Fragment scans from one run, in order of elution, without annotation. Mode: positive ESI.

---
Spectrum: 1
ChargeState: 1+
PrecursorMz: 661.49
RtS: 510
mass_to_charge: [67.0549, 69.0706, 71.0863, 81.0708, 89.0604, 95.0863, 109.1016, 121.1018, 533.2570, 661.4866]
h: [1, 1, 1, 1, 2, 1, 1, 1, 1, 100]

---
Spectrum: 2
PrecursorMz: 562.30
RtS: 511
mass_to_charge: [433.2493, 435.2560, 447.2173, 461.2350, 462.2381, 507.2779, 517.2614, 534.2637, 535.3020, 562.2960]
h: [18, 46, 36, 100, 17, 17, 14, 15, 54, 11]

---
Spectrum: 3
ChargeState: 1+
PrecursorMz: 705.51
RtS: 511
mass_to_charge: [57.0707, 81.0707, 83.0863, 89.0606, 95.0863, 107.0865, 121.1020, 364.7715, 393.2269, 705.5140]
h: [1, 1, 1, 1, 1, 1, 1, 1, 1, 100]

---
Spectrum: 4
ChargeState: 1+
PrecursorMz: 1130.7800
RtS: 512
mass_to_charge: [1129.7819, 1130.7841]
h: [83, 100]

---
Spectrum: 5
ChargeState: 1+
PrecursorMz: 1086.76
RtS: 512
mass_to_charge: [1085.7555, 1086.7583]
h: [87, 100]

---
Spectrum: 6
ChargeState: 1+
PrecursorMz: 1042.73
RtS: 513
mass_to_charge: [1041.7284, 1042.7310]
h: [90, 100]

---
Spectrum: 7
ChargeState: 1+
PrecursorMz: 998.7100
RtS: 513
mass_to_charge: [997.7072, 998.7106]
h: [97, 100]

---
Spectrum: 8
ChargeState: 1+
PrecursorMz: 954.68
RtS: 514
mass_to_charge: [953.6771, 954.6801]
h: [94, 100]

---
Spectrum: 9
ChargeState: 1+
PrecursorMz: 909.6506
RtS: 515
mass_to_charge: [909.6506]
h: [100]

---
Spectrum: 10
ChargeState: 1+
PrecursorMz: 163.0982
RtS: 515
mass_to_charge: [54.0347, 81.0454, 95.0610, 121.0641, 121.0764, 122.0717, 123.0791, 136.0872, 140.0819, 163.0981]
h: [88, 70, 11, 10, 5, 100, 5, 41, 6, 93]

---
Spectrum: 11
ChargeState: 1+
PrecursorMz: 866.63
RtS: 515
mass_to_charge: [865.6230, 866.6265]
h: [100, 97]

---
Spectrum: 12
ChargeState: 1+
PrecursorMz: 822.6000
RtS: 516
mass_to_charge: [821.5972, 822.6003]
h: [95, 100]

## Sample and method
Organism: Euphorbiaceae
Acquired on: Q-Exactive Plus
Preparation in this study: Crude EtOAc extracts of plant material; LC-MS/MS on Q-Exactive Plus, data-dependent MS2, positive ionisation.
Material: plant crude extract
Method: Q-Exactive Plus, ddMS2, positive mode
Extract: ethyl acetate
Setting: New Caledonia
Project: New Caledonian Euphorbiaceae part2
